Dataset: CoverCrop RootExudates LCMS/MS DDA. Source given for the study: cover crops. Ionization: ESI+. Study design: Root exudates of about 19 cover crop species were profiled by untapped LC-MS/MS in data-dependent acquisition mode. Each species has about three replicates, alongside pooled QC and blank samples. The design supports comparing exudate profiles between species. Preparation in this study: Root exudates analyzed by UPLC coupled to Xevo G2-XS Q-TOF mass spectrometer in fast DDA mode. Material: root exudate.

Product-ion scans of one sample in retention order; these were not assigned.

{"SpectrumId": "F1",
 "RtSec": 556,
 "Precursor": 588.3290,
 "ions": [[133.0863, 100], [151.0743, 36], [177.9924, 50], [282.9857, 32], [283.1371, 38], [321.2185, 39], [342.0310, 35], [343.2243, 36], [357.1391, 42], [357.1629, 76], [367.1613, 29], [378.2095, 30], [378.3002, 33], [411.0792, 29], [417.3181, 32], [418.8101, 32], [440.8912, 33], [443.0211, 35], [445.0040, 41], [451.2423, 32], [478.7085, 38], [488.3440, 32], [500.3333, 30], [507.2099, 62], [524.8779, 41], [527.2372, 47], [528.4125, 36], [529.2888, 30], [535.3348, 30], [553.3922, 32], [571.2299, 47], [571.2827, 30], [571.3191, 56], [571.3893, 29], [584.1495, 32]]}

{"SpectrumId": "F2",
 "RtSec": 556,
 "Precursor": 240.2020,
 "ions": [[88.0782, 19], [102.0911, 11], [158.1548, 100], [159.1596, 6]]}

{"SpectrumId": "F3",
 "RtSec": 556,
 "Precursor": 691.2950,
 "ions": [[233.0904, 11], [238.1190, 6], [357.1456, 100], [357.1696, 8], [358.1501, 10], [573.4571, 5], [631.2675, 4], [650.3749, 5], [661.8419, 8]]}

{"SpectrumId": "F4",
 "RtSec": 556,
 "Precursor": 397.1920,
 "ions": [[357.1505, 100]]}

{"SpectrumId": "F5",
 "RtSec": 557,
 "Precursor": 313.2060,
 "ions": [[110.1028, 43], [111.1178, 32], [113.0680, 43], [127.0762, 46], [146.0045, 32], [153.0565, 97], [156.1023, 33], [161.0553, 59], [166.1215, 38], [167.0915, 32], [173.1352, 36], [182.1059, 43], [185.0504, 33], [190.0705, 70], [190.1336, 52], [195.0262, 32], [202.1120, 36], [212.0655, 48], [224.0611, 57], [225.8814, 60], [229.1835, 46], [229.1965, 51], [237.1334, 44], [239.0894, 36], [240.1133, 84], [254.0905, 33], [256.1982, 35], [273.1573, 73], [273.1899, 73], [283.1929, 44], [285.1926, 33], [295.1700, 40], [296.0717, 100], [296.1663, 43], [296.2417, 90], [297.0685, 36]]}

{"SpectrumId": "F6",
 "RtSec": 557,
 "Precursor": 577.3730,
 "ions": [[81.0365, 29], [133.0659, 30], [133.0912, 33], [152.1192, 24], [153.0667, 25], [171.1027, 29], [225.0743, 27], [226.1149, 25], [241.0750, 32], [248.1178, 30], [261.0693, 30], [350.1591, 29], [355.2687, 29], [375.1295, 33], [425.7332, 39], [446.3766, 40], [448.2299, 45], [451.2022, 26], [473.1075, 44], [473.3623, 25], [488.3304, 29], [496.2086, 85], [496.2915, 27], [497.2599, 100], [497.3099, 25], [516.2019, 40], [517.4055, 39], [535.3493, 57], [535.6212, 42], [537.0252, 31], [537.2826, 46], [544.2389, 26], [555.2867, 25], [557.7724, 35], [559.2971, 31], [560.3945, 37]]}

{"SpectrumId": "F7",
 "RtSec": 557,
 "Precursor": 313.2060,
 "ions": [[57.0310, 42], [78.0421, 42], [97.0989, 36], [104.9852, 36], [111.0378, 49], [113.0967, 36], [119.0902, 44], [144.0934, 34], [148.1082, 31], [156.0895, 37], [161.0532, 51], [169.1249, 31], [172.0877, 32], [176.1499, 59], [179.0858, 42], [179.1015, 41], [188.1433, 31], [199.0723, 32], [212.1106, 32], [214.1238, 76], [225.1707, 56], [228.1785, 70], [231.1526, 100], [232.0522, 32], [237.0925, 34], [251.1298, 37], [253.0198, 39], [254.0167, 32], [257.1453, 34], [271.1747, 34], [272.0166, 41], [273.1500, 36], [284.0329, 42], [296.0589, 34], [297.0685, 32], [297.1542, 41]]}

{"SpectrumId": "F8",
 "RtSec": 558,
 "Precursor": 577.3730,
 "ions": [[119.9614, 27], [187.1322, 44], [221.0986, 34], [261.1883, 33], [349.1558, 99], [349.3226, 33], [355.9490, 30], [367.1306, 35], [381.2917, 33], [389.2259, 23], [416.3179, 25], [421.2870, 33], [426.1315, 23], [449.7689, 22], [458.7429, 22], [461.3250, 25], [462.3698, 22], [462.9097, 64], [469.5387, 40], [480.2013, 28], [481.3258, 32], [496.1034, 36], [497.2628, 28], [506.8040, 38], [518.9179, 100], [523.3173, 28], [536.2462, 35], [536.3003, 24], [536.6422, 23], [537.0223, 35], [537.2936, 84], [542.4132, 80], [550.3297, 23], [555.2681, 25], [559.3699, 24]]}

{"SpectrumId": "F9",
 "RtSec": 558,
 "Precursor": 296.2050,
 "ions": [[79.0544, 28], [81.0705, 26], [85.1039, 8], [93.0671, 13], [95.0859, 13], [105.0788, 20], [111.0478, 14], [111.1261, 10], [113.0983, 8], [121.1024, 13], [129.0662, 11], [133.1037, 25], [139.1166, 10], [141.1270, 19], [155.0821, 7], [169.1111, 8], [183.0740, 9], [183.1184, 8], [185.1230, 13], [193.1037, 8], [194.1939, 7], [197.0417, 13], [210.1377, 12], [223.0615, 10], [223.1534, 13], [239.1681, 18], [249.1325, 21], [251.0842, 9], [251.0930, 11], [253.1804, 8], [265.1050, 83], [279.1201, 25], [279.1800, 8], [280.1281, 100], [280.1418, 29], [296.2024, 31]]}

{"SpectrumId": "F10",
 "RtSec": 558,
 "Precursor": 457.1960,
 "ions": [[335.1437, 5], [335.1571, 12], [359.1575, 5], [376.1808, 100], [394.1823, 6]]}

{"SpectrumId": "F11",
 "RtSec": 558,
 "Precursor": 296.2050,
 "ions": [[81.0657, 19], [91.0593, 8], [93.0753, 7], [95.0901, 8], [97.0633, 15], [107.0891, 11], [109.1033, 23], [119.0861, 12], [123.0889, 7], [131.0932, 11], [133.1005, 7], [136.0627, 7], [139.0997, 7], [147.1114, 10], [149.1182, 6], [155.1299, 7], [161.1398, 7], [177.1342, 15], [182.1168, 8], [184.1160, 7], [186.1407, 13], [199.1184, 7], [210.1315, 11], [212.0173, 7], [212.0684, 9], [214.1138, 7], [222.1311, 7], [237.0801, 25], [239.0934, 9], [240.1169, 8], [250.8563, 7], [265.1043, 22], [265.1153, 22], [279.1205, 7], [280.1239, 100], [280.1400, 13]]}

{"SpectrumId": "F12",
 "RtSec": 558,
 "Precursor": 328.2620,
 "ions": [[95.0926, 16], [97.0263, 14], [117.0816, 14], [118.0847, 18], [129.0446, 21], [129.0756, 11], [133.0992, 14], [157.1099, 37], [167.0885, 15], [169.1026, 14], [180.0996, 44], [181.0607, 12], [181.1027, 28], [183.1123, 11], [188.1286, 11], [195.1196, 100], [198.0467, 13], [199.1123, 29], [201.9386, 11], [202.1585, 11], [206.9969, 17], [218.1102, 17], [223.0832, 17], [233.1301, 23], [246.9391, 12], [251.1380, 80], [251.1500, 50], [251.1596, 18], [256.1536, 14], [273.1354, 12], [273.1707, 12], [285.1418, 17], [288.1658, 11], [288.2453, 22], [311.1284, 11], [328.2668, 60]]}

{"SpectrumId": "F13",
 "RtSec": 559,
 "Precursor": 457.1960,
 "ions": [[335.1411, 6], [335.1550, 25], [376.1801, 100], [394.1811, 5]]}

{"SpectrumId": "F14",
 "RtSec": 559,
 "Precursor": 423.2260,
 "ions": [[94.0700, 11], [96.0842, 6], [149.0855, 7], [173.0648, 7], [178.0300, 7], [200.1277, 6], [207.1017, 6], [207.1432, 10], [216.1142, 96], [225.0978, 8], [226.1279, 8], [229.1612, 6], [245.0513, 12], [283.2016, 8], [290.0585, 6], [296.1687, 6], [311.1287, 28], [322.3064, 7], [336.2164, 6], [337.2199, 15], [339.1590, 7], [341.1641, 6], [341.1789, 23], [350.1786, 10], [365.1708, 17], [366.2012, 7], [366.2935, 6], [367.1999, 33], [380.2138, 8], [382.2261, 7], [383.0811, 7], [383.1708, 7], [388.2351, 19], [394.2144, 100], [395.2185, 37], [423.2254, 14]]}

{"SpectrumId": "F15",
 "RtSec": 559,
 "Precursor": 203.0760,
 "ions": [[91.0515, 17], [105.0701, 82], [115.0583, 34], [119.0845, 11], [121.0677, 70], [127.0553, 18], [128.0619, 39], [131.0459, 25], [131.0533, 50], [133.0652, 36], [133.0707, 12], [133.1051, 16], [141.0683, 27], [141.0741, 27], [142.0757, 46], [142.0848, 23], [145.0660, 99], [146.0727, 65], [146.0799, 21], [147.0874, 18], [147.1127, 11], [155.0903, 14], [158.0770, 26], [159.0846, 13], [160.0882, 50], [161.0986, 100], [169.0610, 25], [169.0699, 44], [170.0730, 35], [174.0692, 22], [175.0755, 17], [175.1114, 21], [176.1167, 12], [185.0919, 16], [185.0995, 22], [188.1090, 16]]}

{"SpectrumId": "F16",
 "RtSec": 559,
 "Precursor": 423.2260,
 "ions": [[107.0912, 6], [117.0638, 7], [127.0744, 10], [135.0887, 6], [138.1261, 6], [155.0702, 6], [160.0843, 7], [173.0176, 5], [185.1327, 7], [216.1149, 24], [226.0879, 6], [229.0798, 6], [238.0815, 6], [256.1022, 5], [258.0366, 8], [296.2402, 6], [313.2101, 17], [320.2885, 6], [322.0786, 9], [322.3030, 9], [322.3229, 14], [325.2617, 6], [338.1405, 18], [339.1677, 13], [341.1624, 14], [342.2778, 18], [357.1718, 6], [366.1742, 7], [367.1939, 23], [375.2019, 6], [376.1905, 6], [394.2122, 100], [394.2271, 47], [395.2285, 6], [396.2217, 7], [406.2456, 7]]}

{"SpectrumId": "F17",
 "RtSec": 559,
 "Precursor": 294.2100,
 "ions": [[81.0749, 13], [95.0441, 11], [95.0516, 12], [95.0881, 12], [97.0628, 12], [100.0405, 100], [105.0708, 12], [109.1048, 13], [119.0719, 12], [124.0745, 14], [136.0897, 12], [136.1233, 17], [143.0782, 18], [143.0875, 12], [149.0227, 12], [176.0829, 15], [177.1673, 18], [181.0868, 12], [182.1169, 73], [184.1116, 14], [189.1645, 23], [192.0264, 12], [199.0328, 12], [210.1323, 21], [217.0237, 15], [217.0397, 11], [222.1307, 12], [223.1421, 13], [233.2345, 14], [249.0775, 24], [252.1781, 28], [263.0804, 23], [264.1419, 12], [278.1134, 27], [278.1253, 24], [280.1540, 12]]}

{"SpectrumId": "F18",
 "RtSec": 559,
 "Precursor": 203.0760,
 "ions": [[91.0526, 22], [105.0715, 55], [115.0536, 18], [117.0710, 22], [119.0837, 32], [119.0897, 16], [121.0640, 59], [121.0708, 43], [128.0619, 43], [129.0664, 17], [129.0740, 19], [131.0483, 34], [133.0617, 20], [133.1020, 32], [141.0727, 22], [142.0706, 21], [142.0804, 69], [143.0860, 21], [145.0646, 72], [145.0712, 32], [146.0695, 52], [146.0760, 97], [147.0809, 20], [157.1013, 20], [159.0828, 19], [160.0530, 16], [160.0847, 20], [161.0968, 100], [162.1115, 19], [169.0622, 18], [170.0729, 62], [174.0675, 59], [175.0775, 16], [175.1140, 20], [185.0997, 55], [188.0813, 18]]}

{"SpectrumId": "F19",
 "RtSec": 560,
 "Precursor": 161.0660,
 "ions": [[71.8819, 10], [77.0411, 12], [90.0450, 5], [91.0563, 32], [93.0766, 9], [103.0498, 19], [103.0582, 10], [103.0658, 13], [105.0699, 99], [106.0709, 8], [107.0497, 6], [115.0533, 23], [116.0688, 16], [117.0652, 9], [117.0739, 22], [118.0768, 9], [121.0668, 66], [122.0633, 9], [122.0710, 7], [127.0493, 12], [127.0568, 8], [128.0593, 29], [128.0678, 11], [129.0715, 5], [131.0523, 100], [131.0602, 21], [131.0873, 5], [132.0550, 8], [133.0686, 7], [133.1021, 22], [144.0631, 5], [145.0629, 48], [145.0730, 41], [146.0699, 46], [146.0778, 34], [147.0775, 6]]}

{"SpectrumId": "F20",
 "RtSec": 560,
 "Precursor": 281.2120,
 "ions": [[79.0601, 35], [93.0730, 52], [95.0837, 89], [95.0918, 97], [109.1023, 66], [109.1066, 31], [109.1138, 47], [129.0763, 48], [131.0946, 39], [134.0931, 33], [147.1184, 32], [151.9051, 53], [153.0061, 32], [153.0686, 33], [157.0911, 37], [158.1522, 52], [170.0970, 65], [172.1201, 91], [173.1380, 44], [175.1479, 63], [186.0977, 96], [194.9955, 49], [197.1282, 97], [202.0477, 51], [203.0564, 83], [203.0660, 33], [210.1241, 100], [221.2320, 37], [226.1653, 35], [237.1591, 33], [238.1665, 36], [239.1749, 33], [248.0784, 45], [263.0905, 59], [264.2684, 32], [267.1108, 44]]}

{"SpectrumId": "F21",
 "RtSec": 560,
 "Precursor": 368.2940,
 "ions": [[112.1074, 18], [112.1189, 100], [119.9514, 18], [122.0240, 18], [151.0756, 21], [173.0669, 41], [173.1185, 21], [195.1217, 44], [200.1510, 18], [201.1446, 18], [201.1563, 33], [205.1236, 23], [214.1283, 21], [216.1021, 26], [221.1135, 23], [225.2273, 35], [235.1357, 30], [243.2187, 18], [245.0785, 19], [245.0897, 28], [246.0396, 22], [246.0892, 38], [251.0787, 27], [262.0269, 33], [271.1369, 23], [281.9643, 19], [287.1644, 21], [288.0531, 47], [291.7983, 25], [294.0486, 21], [324.3233, 69], [327.1810, 25], [327.2182, 22], [341.1567, 20], [341.2804, 26], [342.0264, 18]]}

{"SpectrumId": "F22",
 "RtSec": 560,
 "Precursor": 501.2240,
 "ions": [[80.9536, 9], [99.0520, 13], [123.0442, 20], [126.0560, 11], [127.0764, 7], [135.0860, 28], [137.9547, 9], [144.0386, 9], [210.0952, 100], [223.0575, 9], [250.1108, 8], [266.8354, 8], [271.1434, 9], [277.2110, 8], [279.0038, 9], [302.2542, 21], [311.1517, 9], [312.9271, 8], [313.1373, 17], [315.1614, 14], [331.2344, 10], [357.1481, 9], [360.2544, 11], [392.0018, 9], [401.2008, 9], [411.2474, 8], [419.1165, 10], [423.3618, 11], [431.9713, 15], [450.2563, 16], [459.2734, 11], [463.1590, 8], [464.2502, 9], [465.3748, 25], [466.2920, 14], [483.3930, 43]]}

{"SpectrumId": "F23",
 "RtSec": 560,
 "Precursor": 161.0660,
 "ions": [[77.0408, 18], [79.0554, 12], [79.0618, 6], [91.0563, 30], [93.0705, 9], [103.0494, 6], [103.0588, 19], [105.0683, 51], [105.0764, 16], [106.0770, 14], [107.0502, 11], [115.0507, 11], [115.0564, 24], [115.0639, 6], [116.0572, 6], [117.0710, 26], [118.0828, 7], [121.0650, 64], [127.0551, 20], [128.0607, 27], [128.0716, 6], [131.0493, 100], [131.0812, 5], [131.0882, 9], [132.0597, 17], [133.0640, 6], [133.0722, 9], [133.1037, 23], [141.0660, 4], [141.0733, 7], [144.0676, 5], [145.0603, 22], [145.0698, 64], [146.0714, 52], [146.0822, 18]]}

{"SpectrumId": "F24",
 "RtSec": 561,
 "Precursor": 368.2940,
 "ions": [[77.0435, 24], [96.0910, 20], [112.1144, 25], [133.1140, 19], [138.1085, 32], [146.0914, 16], [171.1114, 19], [184.2061, 20], [189.1014, 34], [193.0838, 24], [199.0657, 19], [200.1377, 43], [200.1517, 80], [227.1091, 18], [231.1423, 66], [241.0997, 19], [245.0926, 18], [257.1304, 20], [263.0959, 25], [263.1706, 16], [268.1308, 16], [273.0368, 42], [282.2144, 16], [310.3177, 41], [320.3330, 17], [323.2329, 39], [324.3258, 100], [324.3406, 54], [327.1344, 19], [333.2609, 18], [338.3080, 17], [341.1492, 27], [350.1729, 19], [350.1992, 30], [350.2345, 21], [350.2616, 35]]}

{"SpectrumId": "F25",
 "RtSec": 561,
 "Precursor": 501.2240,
 "ions": [[111.0376, 16], [123.0476, 11], [144.0652, 16], [209.1381, 22], [210.0918, 100], [213.1666, 23], [220.1451, 10], [222.1138, 11], [241.1621, 21], [283.1053, 18], [288.9822, 19], [323.0827, 17], [331.1537, 14], [357.1445, 18], [358.1544, 17], [373.1751, 12], [375.1086, 13], [389.2361, 12], [411.0802, 15], [415.3076, 21], [420.1168, 11], [420.2413, 24], [420.3021, 13], [424.1447, 14], [451.7646, 24], [458.3215, 19], [460.1853, 14], [461.1972, 12], [461.2483, 16], [461.2816, 13], [461.9927, 12], [470.1291, 12], [473.1431, 12], [473.8904, 11], [483.2728, 18], [484.2858, 11]]}

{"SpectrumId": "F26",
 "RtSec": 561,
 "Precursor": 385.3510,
 "ions": [[324.3274, 100], [325.3267, 12], [325.3396, 14]]}

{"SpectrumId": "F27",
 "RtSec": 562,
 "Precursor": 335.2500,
 "ions": [[71.0869, 14], [85.0987, 16], [85.1089, 19], [86.1053, 6], [89.0619, 100], [95.0872, 5], [123.0454, 5], [133.0892, 23], [139.0827, 5], [140.9862, 5], [145.0965, 5], [149.0972, 6], [151.0960, 10], [167.0843, 7], [169.9783, 6], [178.1163, 5], [191.0656, 5], [191.0744, 6], [192.0787, 6], [192.1430, 6], [196.1334, 10], [197.9680, 5], [207.1263, 6], [213.1108, 12], [219.0320, 5], [251.0829, 24], [254.2919, 7], [269.1425, 6], [273.1226, 5], [277.1778, 5], [294.1800, 5], [295.1924, 5], [298.2538, 12], [308.2059, 9], [318.1833, 7], [318.2017, 5]]}

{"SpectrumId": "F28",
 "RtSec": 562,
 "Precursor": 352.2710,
 "ions": [[81.0663, 7], [84.9569, 6], [85.1042, 10], [87.0387, 6], [89.0611, 100], [90.0632, 8], [108.0776, 8], [111.9724, 14], [120.0470, 7], [133.0807, 20], [133.0892, 11], [133.0956, 9], [135.1118, 7], [140.9996, 20], [169.0474, 6], [176.0461, 7], [179.1503, 7], [195.0692, 6], [195.1363, 13], [195.1496, 11], [219.1417, 7], [221.0971, 7], [226.1635, 7], [237.0830, 9], [265.1436, 18], [266.1649, 7], [271.1457, 7], [279.2379, 8], [281.2208, 7], [290.1690, 8], [311.2050, 12], [312.2101, 10], [312.2412, 10], [315.3000, 8], [334.2577, 8], [335.2536, 10]]}

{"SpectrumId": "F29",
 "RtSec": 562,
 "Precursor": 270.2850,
 "ions": [[71.0846, 22], [82.0742, 12], [83.0894, 15], [84.9598, 12], [85.0950, 17], [86.1008, 12], [109.1039, 70], [114.0141, 23], [117.0714, 15], [119.0834, 12], [123.1144, 46], [129.0677, 13], [137.1367, 34], [147.0798, 14], [148.0786, 22], [151.1535, 17], [181.1036, 16], [184.1115, 17], [185.1219, 100], [186.1166, 15], [188.0739, 14], [196.1163, 13], [199.0177, 13], [199.0865, 12], [199.1018, 18], [200.1044, 34], [212.0732, 26], [212.1454, 15], [214.1244, 25], [226.1263, 13], [227.1390, 15], [228.1363, 39], [228.1775, 18], [238.1626, 13], [252.1737, 13], [252.1896, 24]]}

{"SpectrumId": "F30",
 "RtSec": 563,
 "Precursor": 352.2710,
 "ions": [[71.0854, 8], [85.1057, 7], [89.0596, 100], [89.0650, 39], [90.0670, 12], [94.0370, 7], [108.0171, 8], [109.1019, 8], [133.0894, 22], [135.0110, 7], [139.0427, 10], [141.0707, 9], [149.1190, 9], [151.0983, 9], [151.1126, 15], [154.0176, 7], [159.1120, 7], [179.0910, 9], [205.1482, 7], [209.0857, 10], [235.1447, 7], [237.1048, 13], [238.1126, 7], [252.8693, 7], [264.1785, 7], [265.1477, 7], [270.2830, 10], [276.0952, 10], [297.2348, 8], [311.3424, 8], [313.1349, 11], [334.2151, 7], [334.2715, 10], [334.3055, 8], [335.2093, 7], [335.2190, 7]]}

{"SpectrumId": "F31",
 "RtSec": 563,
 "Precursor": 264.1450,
 "ions": [[95.0809, 6], [112.0779, 13], [134.0444, 5], [138.9138, 5], [145.1021, 5], [151.0990, 5], [159.1143, 9], [160.0074, 7], [177.0275, 4], [179.0961, 4], [183.1142, 5], [187.7725, 5], [195.0780, 5], [203.0235, 5], [207.0296, 6], [207.1038, 7], [220.1087, 7], [221.1197, 12], [222.1295, 88], [223.1328, 6], [234.1321, 8], [235.1397, 100], [236.1349, 6], [248.1366, 7], [249.1515, 10], [250.0856, 6], [250.1170, 5], [262.1639, 5]]}

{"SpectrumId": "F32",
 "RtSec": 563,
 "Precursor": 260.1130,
 "ions": [[72.0829, 4], [136.9424, 7], [159.0283, 14], [202.1940, 6], [245.1223, 100], [246.1244, 19], [260.1120, 6]]}

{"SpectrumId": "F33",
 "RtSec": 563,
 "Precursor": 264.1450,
 "ions": [[63.0247, 7], [77.0460, 7], [79.0561, 6], [84.0455, 5], [95.0509, 19], [95.0888, 9], [108.0897, 5], [109.0636, 10], [122.1019, 5], [123.1150, 12], [135.1152, 8], [139.0438, 5], [146.0699, 6], [152.1444, 8], [173.1426, 5], [192.0992, 8], [207.0780, 7], [207.1076, 11], [220.1115, 10], [220.1240, 8], [221.1262, 20], [222.0415, 5], [222.1298, 86], [223.1243, 8], [223.1373, 32], [223.9694, 5], [223.9816, 6], [235.1363, 100], [238.7294, 9], [246.2008, 7], [248.1421, 5], [248.1562, 5], [249.0599, 12], [249.1380, 8], [249.1487, 12], [250.0907, 10]]}

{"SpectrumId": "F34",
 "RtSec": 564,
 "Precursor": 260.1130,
 "ions": [[95.0891, 6], [118.9227, 5], [136.9344, 6], [172.1210, 5], [182.9873, 5], [244.1208, 7], [245.1210, 100], [246.1208, 14], [247.1335, 15], [258.1300, 6], [260.1126, 4]]}

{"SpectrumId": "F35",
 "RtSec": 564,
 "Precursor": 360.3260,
 "ions": [[55.0527, 6], [65.0401, 7], [77.0412, 6], [78.9878, 6], [117.0720, 13], [119.0853, 85], [119.0925, 17], [120.0922, 10], [121.0990, 10], [143.0132, 12], [153.1217, 6], [167.0873, 6], [175.1224, 13], [179.0814, 6], [195.1158, 48], [222.1073, 9], [223.1165, 9], [233.1392, 12], [240.2720, 8], [240.2801, 7], [241.2785, 9], [251.1414, 100], [251.1562, 14], [251.2339, 16], [261.1498, 7], [268.3129, 9], [270.1477, 7], [279.1349, 12], [312.1988, 7], [313.1190, 12], [318.2893, 7], [319.1709, 9], [319.2300, 9], [320.1095, 8], [320.2351, 6], [343.2360, 17]]}

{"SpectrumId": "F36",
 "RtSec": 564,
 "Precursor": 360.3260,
 "ions": [[58.0676, 8], [77.0020, 10], [78.9846, 9], [83.0545, 19], [91.0584, 8], [102.0469, 8], [109.1076, 9], [117.0766, 39], [118.0774, 8], [119.0869, 100], [124.1145, 10], [174.1287, 8], [191.0062, 10], [192.1824, 11], [195.1177, 38], [223.1141, 24], [223.1434, 16], [224.0544, 8], [232.9143, 10], [237.0941, 11], [239.1392, 9], [240.2650, 27], [249.1749, 14], [251.1432, 90], [251.2480, 15], [260.1123, 9], [268.2986, 27], [282.1682, 24], [299.2007, 8], [305.1214, 11], [315.1403, 10], [317.2950, 11], [319.1329, 19], [320.1154, 11], [342.3055, 11], [343.2469, 16]]}

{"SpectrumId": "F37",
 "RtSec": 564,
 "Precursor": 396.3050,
 "ions": [[85.1045, 8], [89.0607, 87], [90.0687, 5], [100.0386, 6], [133.0876, 100], [134.0921, 6], [139.0446, 4], [177.1147, 15], [178.1183, 6], [185.1295, 6], [203.1440, 5], [203.1524, 5], [231.1333, 24], [231.1451, 32], [239.1411, 14], [239.1556, 22], [277.1884, 6], [296.2831, 6], [314.9948, 4], [315.1885, 6], [315.2452, 7], [350.2151, 5], [357.1406, 13], [357.1552, 13], [396.3096, 6]]}

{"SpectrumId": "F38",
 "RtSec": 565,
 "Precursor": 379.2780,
 "ions": [[89.0610, 100], [91.0628, 7], [105.0381, 10], [105.0422, 4], [110.0988, 4], [133.0864, 53], [159.1171, 6], [181.0485, 6], [221.0339, 13], [246.0523, 19], [249.0363, 4], [258.2273, 4], [261.1328, 7], [279.2018, 4], [283.0738, 4], [305.9558, 7], [307.1121, 4], [308.1392, 4], [338.2072, 5], [339.0095, 4], [339.2030, 6], [339.2242, 4], [361.3614, 5], [379.2810, 12]]}

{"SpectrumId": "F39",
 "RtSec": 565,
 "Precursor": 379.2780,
 "ions": [[85.1026, 13], [89.0607, 100], [92.0658, 9], [133.0844, 19], [133.0913, 26], [142.9343, 6], [151.0970, 4], [161.1042, 4], [170.9948, 4], [195.1295, 4], [206.1588, 7], [209.1172, 4], [252.1354, 7], [255.0989, 6], [260.9012, 4], [278.1955, 4], [315.2834, 4], [337.1833, 4], [338.2391, 4], [339.1863, 6], [361.3511, 5]]}

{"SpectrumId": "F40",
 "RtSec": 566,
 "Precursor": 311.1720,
 "ions": [[55.0531, 30], [67.0531, 75], [80.0581, 33], [93.0690, 31], [107.0914, 49], [121.1077, 78], [123.0771, 31], [129.1250, 30], [133.0769, 36], [154.1598, 30], [155.8921, 30], [157.1007, 28], [159.0815, 28], [159.1189, 48], [171.0771, 46], [175.0136, 30], [187.1161, 37], [197.1226, 28], [209.0139, 45], [210.1374, 100], [212.0896, 45], [214.1490, 36], [225.1140, 28], [225.1487, 36], [227.1568, 28], [235.1008, 28], [239.1682, 34], [247.8058, 73], [251.0772, 31], [252.2659, 54], [265.1383, 33], [270.2863, 43], [271.2047, 93], [293.1923, 88], [294.1465, 42], [294.2263, 49]]}
